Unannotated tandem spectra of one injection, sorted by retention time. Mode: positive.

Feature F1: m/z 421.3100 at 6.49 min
81.0709 [1]
83.0867 [1]
89.0613 [2]
95.0866 [1]
109.1024 [1]
113.0357 [1]
140.0355 [1]
149.0248 [1]
309.1849 [5]
310.1936 [1]
341.2723 [1]
359.2138 [1]
365.2053 [1]
365.2469 [16]
366.2510 [6]
404.2867 [1]
405.2471 [2]
421.3096 [100]

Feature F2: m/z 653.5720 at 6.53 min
83.0868 [2]
97.1025 [3]
153.0032 [7]
155.0189 [10]
167.0214 [13]
169.0346 [18]
171.0138 [42]
172.0164 [4]
185.0065 [2]
185.0295 [70]
186.0327 [7]
207.0892 [2]
653.5714 [100]

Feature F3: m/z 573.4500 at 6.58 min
81.0710 [3]
83.0865 [3]
85.1022 [3]
89.0610 [3]
95.0867 [3]
97.1022 [3]
101.0724 [3]
105.0008 [24]
109.1024 [2]
121.0662 [2]
121.1024 [2]
123.1178 [2]
291.1931 [28]
292.1999 [6]
293.2151 [2]
319.2239 [11]
531.4149 [2]
573.4473 [100]

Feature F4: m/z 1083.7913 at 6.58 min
132.1389 [3]
313.1802 [95]
314.1883 [13]
553.3891 [100]
554.3907 [31]
555.3994 [4]
949.0628 [3]

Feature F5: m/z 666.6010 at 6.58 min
153.0032 [12]
155.0189 [21]
171.0138 [100]
172.0164 [11]
391.3055 [20]
392.3076 [7]
407.2997 [4]
643.5878 [16]
644.5895 [9]

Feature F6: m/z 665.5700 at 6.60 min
153.0031 [12]
155.0189 [21]
171.0138 [100]
172.0137 [5]
391.3054 [19]
407.3003 [4]
643.5867 [15]
644.5889 [4]
665.5691 [21]

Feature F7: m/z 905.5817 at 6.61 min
95.0870 [1]
200.2396 [2]
324.3977 [1]
329.8623 [1]
433.3101 [2]
551.6704 [1]
714.0056 [1]
905.5797 [100]

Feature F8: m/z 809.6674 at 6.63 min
229.0048 [2]
268.9801 [1]
769.6869 [1]
809.6652 [100]

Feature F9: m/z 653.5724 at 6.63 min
153.0054 [6]
155.0210 [9]
167.0213 [15]
169.0346 [16]
171.0138 [37]
172.0161 [4]
185.0295 [69]
186.0301 [7]
653.5712 [100]

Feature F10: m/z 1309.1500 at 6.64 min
665.5684 [100]
666.5715 [76]
667.5726 [22]

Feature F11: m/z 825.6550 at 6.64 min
130.1598 [2]
210.0808 [2]
299.2679 [2]
548.6221 [2]
825.6553 [100]

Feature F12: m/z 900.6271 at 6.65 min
147.1218 [19]
197.0145 [10]
213.0093 [13]
214.9888 [11]
229.0012 [50]
232.9997 [9]
240.9876 [9]
247.0161 [16]
254.9668 [13]
255.0033 [11]
267.0938 [14]
268.9830 [12]
281.1103 [13]
283.0889 [10]
325.0833 [13]
433.2977 [100]
434.3013 [32]
579.3869 [12]

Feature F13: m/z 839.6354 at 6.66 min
218.0688 [2]
414.1462 [2]
463.1000 [2]
598.9664 [2]
782.3646 [2]
789.4558 [2]
821.6362 [4]
839.6397 [100]

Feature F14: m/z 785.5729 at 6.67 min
97.1021 [2]
180.9428 [2]
211.8824 [2]
213.0097 [8]
214.9881 [4]
229.0051 [21]
230.0028 [2]
238.0760 [2]
247.0155 [9]
350.4143 [2]
449.4377 [3]
584.6405 [2]
591.7070 [2]
785.5739 [100]

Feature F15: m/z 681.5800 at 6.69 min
78.0914 [3]
195.1013 [3]
251.1295 [3]
281.1401 [4]
353.2343 [3]
385.1657 [3]
385.2375 [54]
386.2480 [16]
429.2874 [4]
495.2773 [3]
496.2737 [10]
552.3353 [4]
681.5728 [100]

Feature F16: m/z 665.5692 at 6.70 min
153.0033 [12]
155.0190 [21]
171.0138 [100]
172.0135 [4]
391.3055 [19]
407.3013 [4]
643.5875 [17]
644.5906 [5]
665.5692 [56]

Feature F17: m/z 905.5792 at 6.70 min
104.1362 [1]
119.8436 [1]
200.2390 [1]
302.1051 [1]
305.7713 [1]
345.8210 [1]
435.4030 [1]
452.8351 [1]
493.8341 [1]
735.4379 [1]
818.6545 [1]
887.1562 [1]
905.5805 [100]

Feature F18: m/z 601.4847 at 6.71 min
81.0709 [2]
85.1022 [4]
89.0611 [8]
130.1597 [2]
133.0872 [3]
156.8174 [2]
200.2396 [4]
214.9881 [4]
229.0015 [13]
318.2147 [3]
319.2238 [42]
320.2314 [6]
321.2408 [15]
352.2581 [2]
585.4911 [2]
596.1937 [2]
601.4789 [100]

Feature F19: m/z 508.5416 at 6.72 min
85.1021 [1]
89.0609 [1]
115.8888 [1]
119.9893 [1]
200.2409 [1]
270.3183 [1]
284.2946 [10]
285.3016 [1]
299.3069 [1]
381.3336 [1]
466.5427 [3]
500.1893 [1]
508.5446 [100]

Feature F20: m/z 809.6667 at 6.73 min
809.6655 [100]

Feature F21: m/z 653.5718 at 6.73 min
153.0054 [5]
155.0190 [10]
167.0214 [15]
169.0371 [18]
171.0139 [50]
172.0139 [8]
185.0296 [82]
186.0325 [11]
653.5715 [100]

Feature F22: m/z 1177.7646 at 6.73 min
81.0710 [12]
95.0870 [25]
109.1027 [10]
395.2474 [25]
435.2854 [7]
570.4930 [7]
593.9815 [7]
715.5204 [11]
716.5247 [9]
790.7917 [7]
805.5190 [12]
806.5235 [9]
811.1328 [7]
939.4106 [7]
945.7152 [7]
989.3245 [7]
1087.7898 [10]
1177.7579 [100]

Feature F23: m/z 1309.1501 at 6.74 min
665.5688 [100]
666.5714 [69]
667.5716 [22]

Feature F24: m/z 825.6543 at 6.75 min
95.8651 [1]
104.9707 [1]
112.8486 [1]
501.6768 [1]
505.5243 [1]
547.3693 [1]
621.4426 [2]
825.6565 [100]

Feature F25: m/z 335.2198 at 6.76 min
85.1024 [8]
89.0602 [19]
89.8882 [1]
133.0874 [7]
151.0985 [17]
179.0937 [3]
199.0503 [3]
291.1619 [3]
291.1962 [2]
291.2574 [6]
319.2523 [2]
335.2186 [100]

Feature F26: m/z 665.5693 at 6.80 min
153.0031 [11]
155.0189 [22]
171.0138 [100]
172.0134 [4]
391.3053 [21]
407.3004 [5]
643.5867 [19]
644.5901 [5]
665.5688 [78]

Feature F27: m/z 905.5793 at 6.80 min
163.9184 [1]
200.2397 [1]
205.9300 [1]
224.9216 [1]
372.6743 [1]
432.3213 [1]
905.5807 [100]

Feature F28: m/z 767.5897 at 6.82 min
213.0091 [4]
214.9873 [6]
229.0013 [25]
232.9990 [5]
247.0135 [3]
397.7486 [3]
469.8525 [3]
767.5812 [100]

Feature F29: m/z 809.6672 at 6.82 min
809.6655 [100]

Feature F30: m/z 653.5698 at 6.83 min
130.1603 [2]
153.0056 [5]
155.0190 [6]
167.0214 [9]
169.0370 [15]
171.0138 [32]
172.0160 [5]
185.0296 [55]
186.0329 [6]
200.2395 [3]
653.5714 [100]

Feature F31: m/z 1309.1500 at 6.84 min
665.4069 [3]
665.5690 [100]
666.5711 [76]
667.5710 [25]

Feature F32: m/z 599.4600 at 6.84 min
85.1024 [5]
89.0601 [15]
133.0878 [6]
200.2405 [7]
264.2339 [9]
317.2082 [38]
318.2133 [6]
318.2463 [18]
319.2293 [22]
339.2027 [6]
356.2228 [15]
357.2331 [6]
374.2327 [20]
375.2369 [10]
580.4388 [19]
581.4394 [21]
582.4481 [6]
599.4628 [100]

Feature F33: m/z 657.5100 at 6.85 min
81.0709 [1]
83.0864 [1]
85.1021 [1]
89.0609 [4]
133.0872 [1]
177.1132 [1]
200.2403 [4]
224.0841 [2]
283.2672 [1]
323.2997 [1]
335.2223 [1]
336.2061 [11]
371.6783 [1]
375.2496 [1]
443.4513 [1]
512.1019 [1]
517.3981 [1]
657.5051 [100]

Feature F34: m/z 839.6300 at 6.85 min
121.9648 [1]
200.2414 [1]
208.8049 [1]
221.2276 [1]
228.2340 [1]
255.8011 [1]
558.4014 [2]
636.4257 [2]
821.6409 [2]
822.6476 [2]
839.6381 [100]

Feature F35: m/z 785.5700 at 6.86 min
87.8829 [1]
130.1605 [2]
200.2402 [2]
213.0061 [2]
229.0012 [10]
230.0050 [1]
247.0156 [6]
269.0271 [1]
271.8948 [1]
364.2932 [1]
418.6891 [2]
620.4423 [2]
754.5114 [2]
785.5751 [100]

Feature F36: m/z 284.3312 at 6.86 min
80.9490 [11]
99.0818 [29]
102.1290 [4]
114.0680 [4]
115.9657 [11]
116.9722 [30]
186.2215 [100]
187.2278 [13]
210.8866 [15]
228.8965 [8]
233.8996 [64]
234.9031 [11]
238.8792 [26]
243.8870 [8]
251.9150 [13]
261.8947 [74]
262.8998 [13]
279.9096 [15]

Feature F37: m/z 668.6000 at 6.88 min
153.0055 [8]
155.0192 [20]
156.0211 [7]
157.0180 [7]
171.0138 [100]
172.0164 [35]
173.0134 [31]
391.3117 [9]
392.3159 [12]
393.3117 [8]
644.6014 [8]
645.5894 [14]
646.5974 [3]
668.5913 [81]

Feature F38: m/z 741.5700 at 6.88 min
133.9393 [4]
221.7972 [4]
394.4435 [4]
741.5685 [100]

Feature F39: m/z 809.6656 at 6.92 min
809.6652 [100]

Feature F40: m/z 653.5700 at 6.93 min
153.0053 [5]
155.0209 [9]
167.0215 [10]
169.0346 [16]
171.0138 [33]
172.0159 [2]
185.0295 [60]
186.0303 [7]
200.2395 [2]
270.3184 [5]
653.5713 [100]

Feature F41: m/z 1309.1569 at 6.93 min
665.4056 [4]
665.5688 [100]
666.5715 [65]
667.5720 [23]

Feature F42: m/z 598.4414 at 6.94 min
89.0611 [23]
95.0866 [8]
104.9622 [33]
145.9894 [7]
183.1406 [18]
200.2400 [18]
264.2299 [54]
280.2385 [14]
339.1962 [27]
356.2293 [54]
357.2318 [19]
374.2331 [99]
375.2440 [18]
507.4232 [12]
508.4284 [16]
580.4362 [100]
581.4366 [34]
598.4469 [86]

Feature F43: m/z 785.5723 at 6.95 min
93.9991 [1]
126.1379 [1]
137.9817 [1]
149.1944 [1]
200.1384 [1]
213.0094 [2]
229.0053 [8]
232.7786 [1]
247.0147 [2]
495.5400 [1]
620.4333 [2]
650.4441 [2]
785.5745 [100]

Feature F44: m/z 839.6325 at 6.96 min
160.8229 [1]
184.2289 [1]
329.3131 [1]
620.4392 [3]
636.4360 [6]
821.6452 [2]
839.6382 [100]

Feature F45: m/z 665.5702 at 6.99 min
153.0031 [11]
155.0188 [22]
171.0138 [100]
172.0136 [5]
391.3055 [18]
643.5870 [13]
644.5908 [4]
665.5690 [75]

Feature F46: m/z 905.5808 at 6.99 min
93.0358 [1]
101.9651 [1]
172.8588 [1]
178.9567 [1]
200.2399 [1]
434.9727 [1]
539.9894 [1]
607.2712 [1]
729.6465 [1]
782.8618 [1]
863.3146 [1]
869.7252 [1]
905.5802 [100]

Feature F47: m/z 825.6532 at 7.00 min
76.9279 [1]
169.9952 [1]
246.9092 [1]
261.9095 [1]
288.1459 [1]
312.9787 [2]
381.0421 [2]
621.4332 [11]
622.4346 [3]
778.6660 [2]
825.6563 [100]

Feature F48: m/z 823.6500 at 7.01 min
144.1351 [2]
542.4374 [1]
620.4308 [34]
621.4301 [12]
823.6445 [100]

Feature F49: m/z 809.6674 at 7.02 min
809.6650 [100]

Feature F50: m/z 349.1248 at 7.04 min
85.1023 [1]
89.0601 [7]
133.0876 [2]
151.0985 [8]
161.0829 [1]
173.0710 [11]
174.0742 [1]
179.0934 [1]
305.2730 [2]
320.6677 [1]
349.1268 [100]

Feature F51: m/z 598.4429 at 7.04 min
85.1023 [6]
89.0611 [20]
104.9621 [26]
145.9896 [6]
200.2373 [26]
264.2294 [36]
339.1954 [26]
356.2222 [45]
357.2328 [15]
374.2328 [85]
375.1943 [5]
375.2442 [25]
500.4909 [12]
507.4262 [17]
508.4275 [15]
580.4368 [100]
581.4396 [51]
598.4477 [76]

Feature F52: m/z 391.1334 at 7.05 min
149.0253 [34]
150.0285 [3]
167.0363 [5]
200.2376 [6]
331.1160 [13]
345.0728 [3]
345.0917 [5]
345.1317 [100]
346.1349 [27]
347.1176 [5]
363.1423 [17]
364.1523 [4]
391.1372 [19]

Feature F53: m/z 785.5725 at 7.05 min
124.0882 [2]
170.1599 [2]
177.1644 [1]
200.2371 [11]
213.0088 [3]
229.0049 [8]
247.0144 [2]
258.1586 [1]
316.7437 [1]
328.8642 [2]
513.6769 [1]
559.6232 [1]
785.5742 [100]

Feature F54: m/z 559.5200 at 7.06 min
98.8975 [1]
105.0017 [1]
130.1604 [1]
168.0268 [1]
172.9245 [1]
200.2374 [7]
201.2428 [3]
237.2581 [1]
238.0472 [1]
306.2086 [1]
339.9946 [1]
426.0493 [1]
454.5302 [1]
478.0062 [1]
559.5170 [100]

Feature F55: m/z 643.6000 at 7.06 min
85.1026 [61]
89.0610 [71]
98.9857 [100]
133.0871 [19]
153.0050 [14]
155.0204 [18]
171.0036 [12]
171.0166 [55]
188.9467 [11]
200.2396 [21]
205.1098 [15]
276.9533 [11]
278.3144 [12]
373.2367 [17]
447.3541 [12]

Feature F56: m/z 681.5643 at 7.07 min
94.1324 [4]
200.2391 [7]
385.2447 [4]
460.8339 [4]
681.5654 [100]

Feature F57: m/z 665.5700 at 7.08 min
153.0033 [12]
155.0189 [22]
171.0138 [100]
172.0134 [4]
391.3055 [21]
407.2986 [3]
643.5864 [15]
644.5887 [5]
665.5689 [72]

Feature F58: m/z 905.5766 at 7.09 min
134.8354 [1]
160.1196 [1]
176.0980 [1]
200.2406 [2]
317.6960 [1]
340.4067 [1]
410.9732 [1]
483.7646 [1]
545.9655 [1]
550.8651 [1]
690.3801 [1]
869.7399 [1]
905.5805 [100]

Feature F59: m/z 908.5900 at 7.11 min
90.9782 [3]
91.0114 [3]
113.0339 [3]
128.9332 [3]
237.8451 [3]
474.1532 [3]
490.2075 [4]
528.0175 [3]
563.4602 [4]
665.2198 [3]
725.7101 [3]
808.0117 [3]
908.5831 [100]

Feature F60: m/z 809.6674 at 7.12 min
809.6653 [100]

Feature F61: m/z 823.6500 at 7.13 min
183.1503 [2]
200.2394 [2]
294.0447 [1]
334.9426 [1]
428.7916 [1]
620.4288 [36]
621.4301 [11]
823.6461 [100]

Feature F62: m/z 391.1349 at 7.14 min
149.0232 [33]
150.0286 [3]
167.0363 [4]
200.2368 [10]
331.1159 [15]
332.1254 [3]
345.0723 [3]
345.1318 [100]
346.1349 [28]
347.1175 [6]
363.1422 [19]
364.1523 [4]
391.1374 [20]

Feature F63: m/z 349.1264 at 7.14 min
85.0977 [1]
85.1025 [3]
89.0603 [6]
91.9284 [1]
102.8954 [1]
130.1605 [1]
132.9620 [1]
133.0871 [2]
133.9974 [1]
151.0987 [8]
173.0710 [12]
179.0935 [1]
199.0499 [1]
290.2640 [1]
304.2667 [1]
305.2725 [3]
349.1268 [100]

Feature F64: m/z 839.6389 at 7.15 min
107.9907 [1]
161.0845 [1]
211.9774 [1]
457.1926 [1]
459.2716 [1]
620.4429 [2]
636.4369 [6]
839.6387 [100]

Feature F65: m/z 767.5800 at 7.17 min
213.0076 [4]
214.9888 [11]
229.0011 [16]
233.0003 [3]
247.0146 [4]
282.9485 [3]
329.2475 [3]
358.4409 [2]
407.2747 [2]
610.9385 [3]
677.5442 [3]
767.5828 [100]

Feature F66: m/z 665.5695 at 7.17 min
153.0033 [12]
155.0189 [21]
171.0138 [100]
172.0132 [4]
391.3056 [21]
407.3006 [4]
643.5875 [17]
644.5906 [5]
665.5688 [72]

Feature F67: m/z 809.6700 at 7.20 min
809.6653 [100]

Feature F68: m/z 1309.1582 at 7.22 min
665.5688 [100]
666.5716 [74]
667.5717 [24]

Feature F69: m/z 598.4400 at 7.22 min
89.0610 [21]
90.9781 [13]
104.9632 [29]
158.9655 [8]
200.2370 [46]
226.9550 [15]
264.2299 [32]
339.2021 [21]
356.2233 [53]
357.2317 [16]
374.2331 [100]
375.2444 [21]
500.4884 [15]
507.4242 [23]
508.4301 [18]
580.4376 [99]
581.4391 [42]
598.4478 [75]

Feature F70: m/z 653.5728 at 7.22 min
153.0053 [6]
155.0188 [10]
167.0188 [9]
169.0346 [13]
171.0138 [33]
172.0155 [3]
185.0295 [54]
186.0170 [2]
186.0327 [8]
200.2400 [6]
270.3155 [15]
271.3192 [3]
653.5709 [100]

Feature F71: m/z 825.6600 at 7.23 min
76.9486 [1]
387.6638 [1]
415.6592 [2]
621.4302 [13]
622.4410 [3]
623.2994 [2]
750.6075 [1]
825.6553 [100]

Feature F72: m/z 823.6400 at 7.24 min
95.1187 [2]
198.9311 [2]
221.7805 [1]
421.7690 [2]
620.4285 [49]
621.4346 [15]
823.6439 [100]

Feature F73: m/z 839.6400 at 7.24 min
198.8704 [1]
496.7715 [1]
505.9674 [1]
620.4354 [4]
636.4351 [6]
677.5518 [1]
708.7867 [1]
775.7627 [1]
821.6434 [2]
822.6495 [2]
839.6383 [100]

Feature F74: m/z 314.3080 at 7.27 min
83.0866 [1]
128.1446 [2]
149.0615 [3]
184.2064 [4]
198.2237 [1]
268.2995 [37]
269.3026 [9]
314.3051 [100]

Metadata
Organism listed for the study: Homo sapiens
Instrument: Q Exactive
Study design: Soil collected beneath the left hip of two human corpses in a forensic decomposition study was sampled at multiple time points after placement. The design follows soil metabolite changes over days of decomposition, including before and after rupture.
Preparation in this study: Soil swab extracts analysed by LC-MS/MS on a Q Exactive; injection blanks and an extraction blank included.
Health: post rupture
Setting: pine forest
Time: 14 days since placement
Material: soil beneath corpse left hip
Treatment: corpse decomposition
Study: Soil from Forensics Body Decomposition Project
